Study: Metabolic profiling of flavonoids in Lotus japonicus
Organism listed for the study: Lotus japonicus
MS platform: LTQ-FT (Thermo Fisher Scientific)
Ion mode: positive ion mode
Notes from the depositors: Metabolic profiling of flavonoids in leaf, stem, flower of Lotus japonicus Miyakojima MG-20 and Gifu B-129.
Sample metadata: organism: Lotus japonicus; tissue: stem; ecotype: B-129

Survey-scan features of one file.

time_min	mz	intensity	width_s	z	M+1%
49.52	1333.6755	2.2e4	20	-	-
49.52	522.7771	1.9e4	7	2	47
49.52	449.7325	1.6e4	14	-	-
49.53	1068.4741	3.1e4	4	-	-
49.53	544.3745	1.7e4	3	-	-
49.54	1027.5114	9.0e4	11	1	47
49.54	249.2059	4.6e4	4	1	18
49.54	261.3804	4.2e4	7	-	-
49.54	701.3897	1.9e4	16	-	-
49.54	563.2547	6.9e4	3	-	-
49.54	1126.6344	4.6e4	6	-	-
49.55	1054.0353	1.0e5	9	2	108
49.55	348.5061	9.6e4	10	3	39
49.55	376.0380	7.3e4	36	-	-
49.55	348.5105	7.0e4	14	3	59
49.55	1064.4959	5.4e4	11	2	106
49.55	348.8405	4.2e4	12	-	-
49.55	1057.0144	3.3e4	10	-	-
49.55	562.7513	3.0e4	20	-	-
49.55	1036.5176	2.6e4	6	2	97
49.55	1076.4787	2.5e4	4	-	-
49.55	1057.5185	2.1e4	7	-	-
49.55	1062.5488	2.0e4	16	2	124
49.55	1192.5830	1.8e4	11	-	-
49.55	209.1037	1.8e4	6	-	-
49.55	1047.4674	1.7e4	9	-	-
49.55	261.6312	1.7e4	10	-	-
49.56	543.3699	4.1e4	4	-	-
49.57	941.5106	6.9e4	15	-	-
49.57	1072.4813	3.3e4	12	2	103
49.57	1077.9808	2.1e4	9	-	-
49.58	1103.6586	2.5e4	2	-	-
49.58	983.5202	2.5e4	9	1	65
49.58	900.4670	1.1e5	13	1	30
49.58	1191.5792	2.9e4	14	-	-
49.58	1083.4771	2.0e4	15	-	-
49.58	899.4363	1.9e4	6	-	-
49.59	610.2760	6.4e4	4	-	-
49.59	1056.5140	4.0e4	10	-	-
49.59	1066.0000	3.4e4	7	-	-
49.59	1076.9768	2.9e4	5	-	-
49.60	1145.4455	2.7e4	19	-	-
49.60	1153.4404	2.6e4	21	-	-
49.60	1077.4795	1.6e4	15	-	-
49.60	1155.4386	1.6e4	19	-	-
49.61	348.5118	6.3e4	6	-	-
49.61	261.3824	2.2e4	6	-	-
49.61	1129.4727	2.2e4	21	-	-
49.62	1089.4869	1.6e4	13	-	-
49.63	261.3810	2.1e4	10	-	-
49.64	1065.5263	2.6e4	5	-	-
49.64	1332.6716	2.1e4	18	2	98
49.65	610.2700	5.6e4	4	-	-
49.66	550.8487	2.6e4	23	-	-
49.66	374.5625	1.7e4	50	3	57
49.68	561.8395	7.6e4	102	2	68
49.68	249.2059	4.4e4	14	-	-
49.68	561.8318	3.5e4	89	-	-
49.68	1102.6590	2.4e4	13	-	-
49.68	1068.4753	7.6e4	5	-	-
49.68	1139.6175	4.4e4	3	-	-
49.69	870.4327	9.1e4	13	1	40
49.69	266.2325	4.6e4	13	1	16
49.71	271.1878	2.5e4	10	-	-
49.72	875.3879	3.1e4	12	1	44
49.72	380.0321	2.3e4	10	-	-
49.72	235.1804	1.7e4	4	-	-
49.77	266.2324	4.5e4	7	-	-
49.77	749.1603	1.7e4	10	-	-
49.78	611.2854	2.0e4	3	-	-
49.79	1319.4850	3.5e4	14	1	75
49.80	729.2265	2.0e4	7	-	-
49.80	693.2025	1.9e4	11	-	-
49.80	364.6215	1.8e4	8	-	-
49.81	540.6159	4.5e4	4	-	-
49.81	814.9713	3.3e4	4	-	-
49.81	1110.6668	1.8e4	5	-	-
49.82	730.2456	5.6e4	14	-	-
49.82	773.1263	2.1e4	11	1	40
49.82	1443.4002	1.6e4	9	-	-
49.82	1165.5175	1.6e4	12	2	138
49.83	1438.4449	5.6e4	10	1	67
49.83	364.1167	2.8e4	15	2	63
49.83	765.1322	2.7e4	11	1	42
49.83	242.7485	1.7e4	4	-	-
49.85	749.1694	1.7e4	8	-	-
49.87	540.9468	3.1e4	4	-	-
49.88	364.1203	6.4e4	14	-	-
49.88	1166.5210	1.9e4	9	-	-
49.88	242.7486	1.7e4	7	3	26
49.88	828.3433	1.6e4	14	1	31
49.89	833.2986	1.8e4	17	1	67
49.89	1102.6589	1.7e4	7	-	-
49.90	1119.6910	7.5e4	3	-	-
49.91	378.0350	7.1e4	8	-	-
49.91	266.2323	4.5e4	4	1	16
49.91	815.9914	2.5e4	30	-	-
49.93	249.2058	4.2e4	6	-	-
49.93	380.0320	2.1e4	9	-	-
49.93	395.2097	5.3e4	7	-	-
49.94	271.1878	2.1e4	7	-	-
49.97	816.9627	5.3e4	3	-	-
49.97	379.0398	3.8e4	3	-	-
49.97	1110.6617	1.7e4	3	-	-
49.97	1123.6389	8.5e4	3	-	-
49.97	266.2324	4.4e4	4	-	-
49.97	559.3619	2.2e4	29	2	64
49.97	904.5254	2.0e4	9	-	-
50.01	249.2070	9.5e4	4	-	-
50.84	609.2681	7.7e4	4	-	-
50.95	609.2661	1.1e5	5	-	-
50.96	550.8478	2.3e4	26	-	-
50.96	1102.6527	1.8e4	4	-	-
51.02	309.9949	5.4e4	3	-	-
51.07	309.9972	3.2e4	4	-	-
51.07	308.0005	2.4e4	4	-	-
51.07	611.2869	2.4e4	3	-	-
51.07	378.0350	2.4e4	4	-	-
51.07	405.4581	2.3e4	8	-	-
51.07	304.6407	2.3e4	4	-	-
51.07	376.0378	2.2e4	3	-	-
51.07	672.1318	1.7e4	2	-	-
51.08	814.9644	3.3e4	3	-	-
51.08	481.9837	2.2e4	4	-	-
51.15	480.9826	4.7e4	4	-	-
51.15	405.4585	1.9e4	10	-	-
51.20	610.2700	7.0e4	3	-	-
51.25	378.0364	3.8e4	5	-	-
51.27	814.9692	4.4e4	3	-	-
51.27	818.9103	2.8e4	5	-	-
51.27	815.9905	4.8e4	22	-	-
51.27	674.1304	4.3e4	3	-	-
51.27	405.2075	2.7e4	47	2	30
51.27	309.9975	2.7e4	7	-	-
51.27	308.0003	2.3e4	10	-	-
51.27	676.1277	2.2e4	6	-	-
51.30	540.6109	2.3e4	4	-	-
51.35	550.8475	2.2e4	8	-	-
51.35	405.4581	1.7e4	7	-	-
51.38	810.3932	1.0e5	3	-	-
51.38	482.9825	4.7e4	3	-	-
51.38	816.9625	3.6e4	4	-	-
51.38	818.9111	2.4e4	4	-	-
51.40	1101.6530	3.4e4	56	-	-
51.42	609.2658	8.1e4	3	-	-
51.43	551.8537	1.6e4	32	-	-
51.44	818.9579	4.1e4	4	-	-
51.44	582.3090	3.3e4	3	-	-
51.49	309.9943	5.2e4	4	-	-
51.54	1102.6564	2.3e4	29	-	-
51.55	550.8477	2.6e4	21	-	-
51.55	1164.6183	1.9e4	26	-	-
51.56	482.9824	4.3e4	3	-	-
51.56	814.9646	2.9e4	7	-	-
51.56	1123.6383	1.7e4	4	-	-
51.61	551.3513	5.7e4	88	-	-
51.63	1163.6139	2.7e4	49	-	-
51.69	309.9954	9.0e4	3	-	-
51.73	405.2075	2.5e4	20	2	32
51.73	304.6406	1.8e4	9	-	-
51.73	308.0002	1.7e4	4	-	-
51.78	816.9565	6.7e4	3	-	-
51.80	814.9639	4.6e4	4	1	44
51.83	235.1795	8.8e4	4	-	-
51.85	405.4582	1.7e4	5	-	-
51.88	551.3345	5.4e4	5	-	-
51.90	1102.6569	2.0e4	4	-	-
51.94	815.9672	2.6e4	4	-	-
51.96	816.9569	1.0e5	3	-	-
51.97	818.9616	3.9e4	3	-	-
51.99	540.6098	2.4e4	3	-	-
52.01	405.2076	2.3e4	6	2	29
52.02	1361.7584	2.8e4	34	-	-
52.04	550.8477	3.4e4	18	1	33
52.06	1102.4745	9.8e4	5	-	-
52.08	817.9681	2.7e4	3	-	-
52.10	818.9135	5.4e4	3	-	-
52.10	405.2065	2.2e4	5	2	40
52.11	610.2723	5.5e4	4	-	-
52.13	378.0357	3.8e4	3	-	-
52.15	609.2678	2.4e4	11	-	-
52.15	405.2069	2.2e4	5	-	-
52.15	304.6405	2.1e4	18	-	-
52.16	817.9680	3.1e4	3	-	-
52.17	1123.6419	8.6e4	4	-	-
52.17	1362.2575	2.2e4	7	-	-
52.18	405.4582	1.7e4	11	-	-
52.21	814.9673	6.0e4	4	-	-
52.22	405.2068	2.2e4	11	-	-
52.22	309.9974	1.7e4	6	-	-
52.22	308.0003	1.6e4	7	-	-
52.22	1124.6314	1.9e4	8	-	-
52.25	481.9873	1.7e4	3	-	-
52.28	482.9829	5.7e4	3	-	-
52.28	818.9101	3.9e4	3	-	-
52.31	550.8479	2.7e4	7	-	-
52.32	1103.7003	7.9e4	40	-	-
52.32	1164.6176	1.8e4	48	-	-
52.36	814.9658	5.3e4	2	-	-
52.37	1101.6529	4.1e4	30	-	-
52.37	1361.2575	2.2e4	37	-	-
52.37	308.0004	1.7e4	7	-	-
52.43	1360.7569	1.7e4	35	-	-
52.46	820.9773	4.2e4	11	-	-
52.46	1104.7031	2.0e4	35	-	-
52.48	812.9894	8.5e4	63	1	38
52.48	672.1312	4.3e4	2	-	-
52.48	405.2075	3.4e4	11	2	31
52.48	609.2679	3.4e4	13	-	-
52.48	841.3736	3.2e4	13	1	55
52.48	304.6405	2.9e4	12	2	19
52.48	405.4581	2.9e4	7	-	-
52.48	309.9972	2.8e4	5	-	-
52.48	611.2863	2.5e4	5	-	-
52.48	308.0003	2.5e4	6	-	-
52.48	407.4943	2.2e4	12	-	-
52.48	408.4927	1.9e4	5	-	-
52.48	376.0377	1.8e4	5	-	-
52.49	821.9884	4.8e4	2	-	-
52.49	675.1376	2.2e4	2	-	-
52.58	818.9546	5.7e4	3	-	-
52.59	405.4577	1.8e4	4	-	-
52.60	308.0008	2.3e4	5	-	-
52.61	405.2064	2.1e4	9	-	-
52.61	550.8470	1.7e4	7	-	-
52.63	582.3049	2.6e4	4	-	-
52.64	1101.4061	9.8e4	4	-	-
52.65	609.2684	2.2e4	7	-	-
52.65	304.6402	1.6e4	9	-	-
52.67	309.9974	1.8e4	5	-	-
52.69	816.9625	2.8e4	7	-	-
52.71	610.2736	4.7e4	3	-	-
52.74	550.8473	2.1e4	8	-	-
52.76	304.6405	1.8e4	25	-	-
52.78	552.3574	2.3e4	3	-	-
52.79	609.2680	2.4e4	7	-	-
52.81	308.0003	2.0e4	8	-	-
52.84	550.8480	2.7e4	23	1	45
52.86	1123.6748	5.8e4	32	-	-
52.88	482.9835	8.8e4	3	-	-
52.89	842.3741	1.7e4	47	-	-
52.91	816.9595	5.0e4	4	1	13
52.94	405.2072	2.5e4	11	2	33
52.97	482.9827	7.5e4	3	-	-
52.99	307.9994	1.0e5	3	-	-
52.99	818.9538	6.3e4	3	-	-
52.99	561.8367	4.6e4	4	-	-
53.05	309.9973	1.7e4	4	-	-
53.05	540.9469	1.7e4	6	-	-
53.07	810.3732	9.4e4	4	-	-
53.07	307.9989	7.4e4	2	-	-
53.10	405.4584	2.1e4	23	-	-
53.13	307.9994	8.9e4	3	-	-
53.15	816.9580	5.6e4	3	-	-
53.19	482.9784	7.3e4	3	-	-
53.19	814.9706	6.2e4	4	-	-
53.19	611.2871	3.2e4	8	-	-
53.21	551.3511	3.6e4	52	-	-
53.21	405.2074	2.6e4	21	2	29
53.23	550.8467	2.3e4	5	-	-
53.23	1102.6579	2.0e4	4	-	-
53.23	304.6405	1.8e4	13	-	-
53.27	481.9900	3.9e4	3	-	-
53.29	550.8469	2.1e4	7	-	-
53.29	405.4577	1.9e4	6	-	-
53.30	540.6141	2.2e4	3	-	-
53.32	816.9548	6.2e4	3	-	-
53.32	815.9670	1.8e4	4	-	-
53.33	478.9858	7.0e4	7	-	-
53.37	1101.6527	2.9e4	53	-	-
53.37	550.8461	2.4e4	4	-	-
53.37	309.9972	1.8e4	6	-	-
53.38	1123.6372	6.8e4	2	-	-
53.38	812.9692	6.4e4	3	-	-
53.38	611.2869	3.0e4	7	-	-
53.43	482.9780	7.8e4	3	-	-
53.45	405.2069	2.3e4	12	-	-
53.45	304.6404	1.8e4	13	-	-
53.47	1163.5718	2.5e4	3	-	-
53.48	308.0003	1.9e4	8	-	-
53.48	405.4577	1.8e4	13	-	-
53.49	818.9140	2.7e4	4	-	-
53.53	550.8479	2.4e4	21	-	-
53.58	1123.6730	8.6e4	8	-	-
53.58	378.0341	4.6e4	3	-	-
53.58	1134.1503	1.6e4	3	-	-
53.59	405.4579	1.8e4	11	-	-
53.59	309.9974	1.6e4	4	-	-
53.66	481.9831	3.7e4	4	-	-
53.67	405.4573	1.9e4	8	-	-
53.67	308.0003	1.7e4	7	-	-
53.68	540.6102	2.3e4	9	-	-
53.69	1102.6549	2.1e4	9	-	-
53.70	304.6404	1.8e4	17	-	-
53.74	611.2858	3.9e4	3	-	-
53.74	1125.6731	2.6e4	4	-	-
53.74	1133.1470	1.7e4	3	-	-
53.75	309.9973	2.0e4	6	-	-
53.76	610.2673	4.7e4	5	-	-
53.79	308.0003	2.0e4	9	-	-
53.79	405.4583	1.8e4	16	-	-
53.80	378.0322	3.1e4	3	-	-
53.81	309.9973	1.6e4	5	-	-
53.82	582.3089	2.8e4	4	-	-
53.87	540.9476	2.4e4	4	-	-
53.89	550.8479	2.0e4	9	-	-
53.90	380.0319	2.3e4	3	-	-
53.91	482.9794	4.7e4	3	-	-
53.92	551.8535	1.7e4	21	-	-
53.92	304.6404	1.7e4	11	-	-
53.93	609.2699	1.1e5	3	-	-
53.93	818.9126	1.8e4	3	-	-
53.96	816.9600	8.1e4	4	-	-
54.02	818.9590	4.4e4	2	-	-
54.03	550.8476	2.2e4	10	-	-
54.10	816.9672	5.7e4	3	-	-
54.11	308.0003	2.0e4	11	-	-
54.11	1102.6562	1.6e4	6	-	-
54.13	818.9589	4.8e4	4	-	-
54.16	1123.6233	3.8e4	3	-	-
54.16	819.9595	3.1e4	2	-	-
54.19	405.4580	2.2e4	19	-	-
54.23	304.6405	2.0e4	22	2	32
54.24	482.9845	9.1e4	3	-	-
54.24	1163.6199	7.2e4	3	1	36
54.25	1102.6581	2.6e4	7	-	-
54.27	815.9653	1.6e4	3	-	-
54.29	818.9609	4.3e4	4	-	-
54.34	550.8474	2.3e4	9	-	-
54.36	1102.6559	1.9e4	4	-	-
54.38	816.9627	7.2e4	4	-	-
54.38	815.9589	1.9e4	3	-	-
54.40	818.9574	2.8e4	4	-	-
54.41	309.9978	8.4e4	3	-	-
54.43	609.2657	1.1e5	3	1	23
54.48	551.3457	5.7e4	4	-	-
54.48	550.8475	2.6e4	6	-	-
54.50	405.2073	2.5e4	6	-	-
54.50	405.4580	2.0e4	8	-	-
54.52	814.9703	7.8e4	4	-	-
54.52	815.9625	3.1e4	2	-	-
54.52	819.9628	2.1e4	4	-	-
54.56	304.6405	2.0e4	8	-	-
54.56	551.8524	1.9e4	4	2	46
54.57	479.9895	2.8e4	2	-	-
54.58	1101.6526	3.5e4	54	1	70
54.59	550.8470	3.1e4	5	-	-
54.61	405.4580	1.8e4	6	-	-
54.63	540.6158	3.3e4	3	-	-
54.63	552.3581	2.2e4	2	-	-
54.65	818.9131	2.7e4	3	-	-
54.67	405.2069	2.4e4	8	2	31
54.67	405.4571	2.0e4	6	-	-
54.69	304.6403	1.7e4	5	-	-
54.70	482.9799	6.4e4	3	-	-
54.70	481.9863	2.8e4	4	-	-
54.70	551.3428	2.1e4	5	-	-
54.71	478.9888	8.6e4	5	-	-
54.71	311.9961	2.3e4	3	-	-
54.72	550.8470	2.4e4	12	-	-
54.73	1102.6557	2.1e4	6	-	-
54.75	405.4579	2.0e4	12	-	-
54.76	818.9106	1.7e4	3	-	-
54.77	235.1799	8.0e4	3	-	-
54.81	309.9970	3.2e4	3	-	-
54.81	308.0002	2.1e4	15	-	-
54.82	478.9849	1.0e5	3	-	-
54.83	405.2071	2.5e4	8	2	30
54.83	304.6404	1.9e4	8	-	-
54.85	540.6093	6.1e4	3	-	-
54.88	818.9616	4.7e4	4	-	-
54.88	1123.6374	4.5e4	5	-	-
54.89	550.8478	2.9e4	10	-	-
54.92	818.9084	6.4e4	5	-	-
54.95	814.9649	4.3e4	4	-	-
54.98	405.2073	2.4e4	8	-	-
54.99	551.3376	9.3e4	3	-	-
54.99	816.9599	8.3e4	3	-	-
54.99	818.9160	6.4e4	4	-	-
55.00	304.6404	1.9e4	12	-	-
55.02	480.9830	1.1e5	3	-	-
55.02	812.9690	2.6e4	4	-	-
55.05	550.8476	2.4e4	7	-	-
55.09	815.9647	1.7e4	5	-	-
55.09	405.4580	2.1e4	11	-	-
55.10	610.2753	8.7e4	4	-	-
55.10	479.9876	1.8e4	4	-	-
55.18	818.9599	3.8e4	4	-	-
55.18	817.9631	1.7e4	3	-	-
55.20	818.9077	2.7e4	3	-	-
55.20	405.4576	1.8e4	7	-	-
55.20	308.0003	1.8e4	9	-	-
55.24	550.8479	2.7e4	8	-	-
55.24	1123.6746	7.0e4	35	-	-
55.24	1166.6037	3.4e4	4	-	-
55.25	309.9975	2.2e4	16	-	-
55.26	818.9043	5.2e4	3	-	-
55.28	311.9941	2.9e4	3	-	-
55.28	550.8474	3.0e4	4	-	-
55.29	376.0371	5.7e4	3	-	-
